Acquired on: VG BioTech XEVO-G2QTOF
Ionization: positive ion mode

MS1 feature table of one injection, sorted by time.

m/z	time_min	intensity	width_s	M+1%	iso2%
113.964	5.62	2.9e2	2	-	-
156.964	5.63	2.7e2	1	-	-
146.067	5.63	2.6e2	2	-	-
146.063	5.65	2.8e2	4	-	-
154.991	5.66	4.1e2	3	-	-
171.994	5.66	3.8e2	3	-	-
199.989	5.67	4.9e2	5	-	-
182.984	5.67	4.3e2	2	-	-
191.145	5.67	4.0e2	2	-	-
236.940	5.67	2.8e2	1	-	-
184.987	5.68	3.0e2	1	-	-
179.109	5.68	2.9e2	1	-	-
182.984	5.69	3.1e2	0	-	-
212.166	5.69	3.6e2	2	-	-
141.961	5.69	3.6e2	1	-	-
154.992	5.69	2.7e2	1	-	-
663.268	5.69	3.1e2	2	-	-
171.991	5.70	3.6e2	1	-	-
156.967	5.71	3.5e2	1	-	-
182.986	5.71	3.5e2	2	-	-
171.151	5.71	3.4e2	1	-	-
184.985	5.71	2.6e2	2	-	-
141.963	5.72	4.8e2	1	-	-
159.964	5.72	2.7e2	1	-	-
158.003	5.73	5.3e2	1	-	-
141.962	5.73	4.8e2	1	-	-
141.959	5.73	4.1e2	1	-	-
113.964	5.73	3.1e2	1	-	-
110.519	5.73	2.7e2	1	-	-
176.973	5.73	3.3e2	1	-	-
181.124	5.75	2.8e2	1	-	-
137.988	5.75	3.3e2	2	-	-
111.522	5.76	3.0e2	0	-	-
182.985	5.76	4.2e2	2	-	-
154.990	5.76	3.8e2	2	-	-
184.985	5.76	2.9e2	2	-	-
169.977	5.77	3.8e2	2	-	-
171.995	5.77	3.8e2	0	-	-
154.992	5.77	4.1e2	1	-	-
159.963	5.77	3.0e2	1	-	-
181.122	5.78	3.0e2	2	-	-
110.521	5.78	3.2e2	1	-	-
156.967	5.78	2.7e2	2	-	-
314.214	5.81	3.0e2	1	-	-
137.988	5.81	2.9e2	3	-	-
182.986	5.81	4.6e2	3	-	-
110.520	5.81	2.6e2	1	-	-
154.991	5.82	3.9e2	1	-	-
169.976	5.83	3.9e2	1	-	-
171.150	5.84	3.1e2	1	-	-
139.990	5.84	3.4e2	1	-	-
169.978	5.85	3.1e2	1	-	-
158.003	5.85	4.6e2	4	-	-
111.523	5.85	4.4e2	1	-	-
128.951	5.86	4.6e2	1	-	-
171.993	5.86	3.6e2	3	-	-
199.988	5.87	4.7e2	1	-	-
141.959	5.87	5.2e2	5	-	-
113.964	5.88	3.3e2	1	-	-
182.988	5.88	4.4e2	2	-	-
184.987	5.89	3.4e2	7	-	-
207.065	5.90	3.7e2	1	-	-
128.951	5.90	3.6e2	2	-	-
159.964	5.90	2.8e2	3	-	-
137.989	5.91	2.8e2	2	-	-
141.957	5.91	3.6e2	1	-	-
199.992	5.91	4.8e2	1	-	-
158.005	5.92	3.3e2	2	-	-
171.994	5.92	3.9e2	3	10	-
159.965	5.92	3.2e2	1	-	-
182.986	5.92	5.0e2	4	-	-
156.966	5.93	3.3e2	1	-	-
154.991	5.94	3.3e2	3	-	-
113.963	5.94	3.5e2	1	-	-
158.006	5.95	3.1e2	1	-	-
171.992	5.97	4.0e2	1	-	-
169.977	5.97	3.4e2	2	-	-
184.987	5.97	2.9e2	1	-	-
159.964	5.98	3.0e2	2	-	-
128.952	5.98	4.1e2	4	-	-
113.966	5.98	2.7e2	2	-	-
158.000	5.98	3.3e2	1	-	-
154.989	5.98	3.3e2	1	-	-
199.990	5.99	3.2e2	1	-	-
182.984	5.99	4.2e2	2	-	-
171.996	5.99	3.2e2	2	-	-
182.965	5.99	2.9e2	1	-	-
141.959	6.00	4.8e2	5	-	-
169.979	6.00	3.2e2	3	-	-
171.149	6.00	2.6e2	1	-	-
110.522	6.00	2.8e2	1	-	-
176.972	6.01	3.1e2	1	-	-
171.992	6.01	4.4e2	1	-	-
199.994	6.02	3.5e2	1	-	-
158.006	6.02	3.1e2	1	-	-
184.987	6.02	2.8e2	3	-	-
130.007	6.03	2.7e2	0	-	-
156.967	6.03	3.2e2	1	-	-
159.967	6.04	3.7e2	1	-	-
171.994	6.04	4.9e2	1	-	-
113.964	6.04	2.9e2	1	-	-
158.003	6.05	4.1e2	1	-	-
154.988	6.05	3.7e2	1	-	-
169.975	6.05	3.4e2	1	-	-
184.983	6.06	2.8e2	0	-	-
111.521	6.06	3.5e2	2	-	-
171.995	6.07	3.6e2	1	-	-
199.992	6.07	3.6e2	1	-	-
158.005	6.07	3.6e2	1	-	-
110.522	6.07	3.2e2	1	-	-
158.002	6.08	2.7e2	1	-	-
113.964	6.09	3.3e2	3	-	-
184.988	6.09	3.3e2	3	-	-
156.966	6.09	2.9e2	2	-	-
169.978	6.10	4.1e2	3	-	-
130.008	6.11	3.0e2	1	-	-
112.518	6.11	2.7e2	0	-	-
171.151	6.11	2.6e2	3	-	-
171.995	6.12	3.6e2	1	-	-
199.987	6.13	4.2e2	4	-	-
128.951	6.13	3.9e2	3	-	-
182.986	6.15	6.0e2	7	-	-
156.966	6.16	3.7e2	2	-	-
141.959	6.16	4.5e2	6	-	-
159.964	6.16	4.2e2	2	-	-
128.955	6.17	3.2e2	1	-	-
113.962	6.18	3.7e2	1	-	-
154.993	6.18	3.0e2	1	-	-
154.989	6.18	3.6e2	4	-	-
110.522	6.18	3.0e2	2	-	-
171.990	6.18	2.7e2	2	-	-
279.093	6.18	3.0e2	1	-	-
184.988	6.19	2.9e2	1	-	-
159.965	6.19	2.8e2	3	-	-
176.974	6.19	3.0e2	1	-	-
158.006	6.19	3.7e2	1	-	-
163.037	6.19	3.0e2	1	17	-
128.952	6.20	3.0e2	1	-	-
163.040	6.21	5.4e2	2	-	-
158.002	6.21	3.7e2	2	-	-
113.961	6.22	3.0e2	0	-	-
171.996	6.22	3.2e2	1	-	-
111.523	6.22	2.7e2	2	-	-
182.990	6.23	3.0e2	1	-	-
184.985	6.24	3.2e2	2	-	-
171.993	6.24	3.9e2	1	-	-
182.983	6.24	4.3e2	1	-	-
159.965	6.25	3.1e2	2	-	-
199.990	6.25	4.1e2	1	-	-
154.990	6.25	3.8e2	2	-	-
137.987	6.26	3.4e2	1	-	-
156.969	6.26	2.9e2	1	-	-
184.988	6.26	2.7e2	2	-	-
171.150	6.27	3.0e2	2	-	-
130.008	6.27	2.6e2	2	-	-
110.522	6.28	3.4e2	0	-	-
184.985	6.28	2.9e2	1	-	-
113.963	6.28	3.9e2	1	-	-
156.969	6.28	2.6e2	2	-	-
141.959	6.29	5.9e2	5	-	-
171.994	6.29	4.0e2	2	-	-
171.152	6.29	2.9e2	1	-	-
199.986	6.30	4.1e2	3	-	-
199.991	6.30	3.1e2	1	-	-
226.179	6.30	4.8e2	1	23	-
169.979	6.32	4.0e2	1	-	-
159.969	6.32	2.7e2	2	-	-
154.992	6.33	4.0e2	2	-	-
184.986	6.33	5.1e2	1	-	-
171.993	6.33	3.8e2	1	12	-
169.977	6.33	3.4e2	1	-	-
137.987	6.33	2.8e2	1	-	-
158.003	6.34	3.9e2	2	-	-
111.521	6.34	3.5e2	1	-	-
110.520	6.34	3.1e2	1	-	-
176.973	6.35	2.7e2	1	-	-
199.993	6.35	3.8e2	1	-	-
113.966	6.36	3.3e2	1	-	-
137.988	6.37	3.8e2	1	-	-
141.959	6.38	5.1e2	8	-	-
110.520	6.38	2.6e2	1	-	-
158.004	6.38	3.9e2	1	-	-
169.977	6.39	2.6e2	2	-	-
159.965	6.39	3.5e2	1	-	-
112.518	6.39	3.3e2	1	-	-
199.988	6.40	4.3e2	7	-	-
128.953	6.40	3.6e2	1	-	-
171.993	6.40	3.4e2	1	-	-
159.962	6.41	3.3e2	1	-	-
184.987	6.41	4.1e2	1	-	-
158.004	6.41	3.4e2	3	-	-
130.009	6.42	2.8e2	0	-	-
182.987	6.42	4.8e2	1	-	-
156.967	6.42	3.0e2	1	-	-
171.995	6.43	2.9e2	0	-	-
110.522	6.43	3.0e2	0	-	-
159.966	6.43	2.7e2	2	-	-
137.990	6.44	2.6e2	0	-	-
111.521	6.45	3.2e2	2	-	-
110.520	6.45	3.4e2	0	-	-
171.148	6.45	2.9e2	1	-	-
186.987	6.45	2.8e2	1	-	-
159.965	6.46	2.6e2	1	-	-
199.992	6.46	3.4e2	1	-	-
171.992	6.47	3.4e2	2	-	-
204.968	6.48	2.7e2	1	-	-
128.953	6.48	5.2e2	1	-	-
184.984	6.49	3.1e2	1	-	-
130.009	6.49	2.7e2	2	-	-
223.990	6.50	2.9e2	1	24	-
110.522	6.52	4.1e2	1	-	-
184.988	6.52	4.1e2	2	-	-
154.991	6.52	3.9e2	6	-	-
158.004	6.52	4.7e2	1	-	-
156.966	6.52	2.8e2	1	-	-
128.951	6.54	4.4e2	6	-	-
169.978	6.54	3.7e2	2	-	-
130.053	6.55	3.1e2	1	-	-
223.988	6.55	2.6e2	1	-	-
199.989	6.55	4.9e2	2	-	-
171.994	6.56	4.9e2	1	-	-
159.966	6.56	3.6e2	2	-	-
111.521	6.56	3.3e2	0	-	-
158.004	6.57	3.9e2	5	-	-
141.962	6.57	3.8e2	2	-	-
182.985	6.58	5.4e2	1	-	-
154.988	6.58	3.9e2	1	-	-
156.963	6.58	2.8e2	1	-	-
171.997	6.59	3.2e2	1	-	-
110.520	6.60	2.6e2	1	-	-
154.988	6.60	4.3e2	1	-	-
113.964	6.60	3.8e2	1	-	-
128.949	6.62	4.8e2	2	-	-
169.975	6.62	3.5e2	1	-	-
111.521	6.62	3.5e2	1	-	-
137.988	6.62	3.2e2	2	-	-
154.992	6.63	4.0e2	3	-	-
112.522	6.64	3.0e2	1	-	-
279.094	6.64	2.6e2	1	-	-
171.993	6.65	4.7e2	3	-	-
156.965	6.65	3.1e2	1	-	-
184.985	6.66	4.1e2	3	-	-
171.149	6.66	3.6e2	2	-	-
158.003	6.66	3.6e2	2	-	-
139.988	6.67	3.2e2	1	-	-
182.985	6.68	5.7e2	2	-	-
137.989	6.68	4.0e2	2	-	-
158.000	6.68	2.6e2	1	-	-
171.994	6.69	4.1e2	1	-	-
169.978	6.69	3.7e2	2	-	-
199.989	6.70	5.2e2	2	24	-
130.011	6.70	3.1e2	1	-	-
112.518	6.70	2.7e2	1	-	-
130.008	6.71	3.1e2	1	-	-
113.964	6.71	3.1e2	2	-	-
154.992	6.72	4.8e2	3	-	-
184.986	6.72	4.1e2	1	-	-
159.965	6.72	2.6e2	3	-	-
111.521	6.73	3.4e2	1	-	-
171.996	6.74	3.5e2	1	-	-
199.985	6.74	3.0e2	1	-	-
158.003	6.74	4.5e2	3	-	-
113.017	6.74	2.7e2	1	-	-
113.965	6.75	2.8e2	1	-	-
171.150	6.75	2.9e2	1	-	-
159.967	6.75	3.4e2	1	15	-
182.964	6.75	3.4e2	1	-	-
154.992	6.76	3.3e2	0	-	-
158.006	6.77	3.6e2	1	-	-
199.988	6.77	4.6e2	1	-	-
159.962	6.78	3.8e2	1	-	-
184.987	6.78	5.2e2	2	-	-
111.521	6.78	3.7e2	3	-	-
112.518	6.78	2.8e2	1	-	-
113.963	6.79	4.6e2	0	-	-
159.967	6.79	3.0e2	1	-	-
171.994	6.79	3.4e2	2	-	-
113.017	6.79	2.6e2	1	-	-
110.522	6.80	3.0e2	2	-	-
158.004	6.80	4.5e2	1	-	-
184.985	6.80	3.3e2	2	-	-
109.022	6.80	2.9e2	1	-	-
130.006	6.80	2.6e2	1	-	-
154.988	6.81	3.8e2	0	-	-
158.001	6.82	4.1e2	1	-	-
137.987	6.82	3.5e2	1	-	-
154.993	6.83	3.2e2	2	-	-
128.951	6.83	5.1e2	4	-	-
184.988	6.83	2.9e2	1	-	-
141.959	6.83	5.0e2	4	-	-
113.961	6.83	3.2e2	1	-	-
169.979	6.84	3.7e2	3	-	-
317.050	6.85	3.2e2	1	-	-
184.985	6.85	4.7e2	2	-	-
335.063	6.86	3.6e2	3	-	-
113.963	6.86	3.0e2	1	-	-
156.965	6.86	2.7e2	2	-	-
182.986	6.87	6.4e2	1	-	-
159.967	6.87	2.8e2	1	-	-
518.111	6.87	3.6e2	1	-	-
317.050	6.87	4.2e2	1	-	-
128.951	6.88	4.4e2	3	-	-
137.989	6.88	3.0e2	4	-	-
159.964	6.89	3.6e2	2	-	-
113.963	6.89	3.0e2	1	-	-
111.520	6.89	2.8e2	2	-	-
171.151	6.90	2.7e2	1	-	-
335.059	6.90	3.9e2	1	-	-
186.986	6.90	2.9e2	1	-	-
128.951	6.90	4.4e2	3	-	-
111.524	6.90	3.4e2	1	-	-
317.051	6.90	3.0e2	1	-	-
141.962	6.90	2.8e2	1	-	-
113.965	6.90	3.5e2	1	-	-
110.521	6.90	2.7e2	3	-	-
199.991	6.91	3.7e2	2	-	-
130.008	6.91	3.1e2	1	-	-
184.987	6.92	4.3e2	2	-	-
199.988	6.92	4.6e2	8	-	-
171.151	6.92	3.3e2	2	-	-
184.985	6.93	5.0e2	3	-	-
159.965	6.93	3.4e2	1	-	-
182.988	6.93	4.9e2	1	-	-
171.998	6.94	2.9e2	1	-	-
156.967	6.94	3.0e2	0	-	-
199.985	6.95	3.3e2	2	-	-
113.016	6.95	2.7e2	1	-	-
158.003	6.96	3.9e2	2	-	-
159.966	6.96	3.6e2	1	-	-
184.985	6.96	4.3e2	1	-	-
154.991	6.96	4.5e2	1	-	-
110.522	6.96	2.8e2	2	-	-
184.991	6.97	3.6e2	1	-	-
158.006	6.97	3.0e2	1	-	-
184.984	6.99	3.4e2	1	-	-
137.987	6.99	2.8e2	5	-	-
158.002	6.99	4.8e2	2	-	-
156.967	6.99	2.8e2	1	-	-
128.951	6.99	5.8e2	2	-	-
169.978	6.99	4.2e2	8	-	-
113.964	6.99	3.0e2	1	-	-
171.148	6.99	2.9e2	1	-	-
159.965	7.00	3.3e2	5	12	-
184.987	7.00	3.6e2	1	-	-
111.524	7.00	3.0e2	1	-	-
186.982	7.01	2.7e2	1	-	-
158.006	7.02	3.2e2	1	-	-
111.522	7.03	3.3e2	1	-	-
113.017	7.03	2.8e2	1	-	-
199.990	7.04	3.7e2	2	-	-
171.150	7.04	2.7e2	1	-	-
184.986	7.05	5.4e2	2	-	-
228.200	7.05	6.2e2	1	-	-
110.524	7.06	2.7e2	0	-	-
171.993	7.06	3.1e2	2	-	-
111.522	7.06	3.2e2	1	-	-
171.997	7.06	2.7e2	1	-	-
110.521	7.07	3.3e2	1	-	-
128.955	7.07	3.1e2	1	-	-
113.963	7.07	3.0e2	1	-	-
139.989	7.08	3.0e2	1	-	-
154.989	7.08	3.0e2	1	-	-
113.017	7.08	2.7e2	1	-	-
184.987	7.08	5.0e2	1	-	-
199.988	7.09	4.8e2	3	24	-
141.959	7.09	5.4e2	5	-	-
159.965	7.10	3.1e2	4	-	-
171.992	7.11	3.3e2	2	-	-
184.990	7.11	4.1e2	2	-	-
110.521	7.13	3.5e2	1	-	-
137.988	7.13	2.7e2	3	-	-
158.002	7.14	2.9e2	3	-	-
234.100	7.14	2.6e2	2	-	-
128.952	7.15	4.1e2	2	-	-
113.963	7.15	2.8e2	2	-	-
186.982	7.15	2.8e2	3	-	-
199.991	7.15	4.1e2	3	-	-
113.017	7.15	3.3e2	3	-	-
158.005	7.15	3.3e2	2	-	-
154.991	7.17	4.1e2	5	-	-
110.520	7.17	3.7e2	2	-	-
141.956	7.17	3.3e2	2	-	-
182.963	7.18	2.6e2	4	-	-
141.959	7.18	4.8e2	4	-	-
169.978	7.19	3.2e2	2	-	-
112.519	7.19	2.9e2	1	-	-
199.988	7.19	4.0e2	3	-	-
156.965	7.19	2.7e2	2	-	-
171.995	7.20	3.5e2	1	-	-
137.987	7.20	2.9e2	2	-	-
158.001	7.20	2.9e2	1	-	-
158.154	7.21	3.7e2	2	-	-
186.981	7.21	2.8e2	2	-	-
158.003	7.21	3.2e2	3	-	-
156.967	7.22	3.1e2	2	-	-
141.956	7.22	3.4e2	1	-	-
112.520	7.22	2.6e2	1	-	-
110.521	7.22	3.6e2	2	-	-
199.989	7.23	4.7e2	2	-	-
158.153	7.23	4.4e2	1	-	-
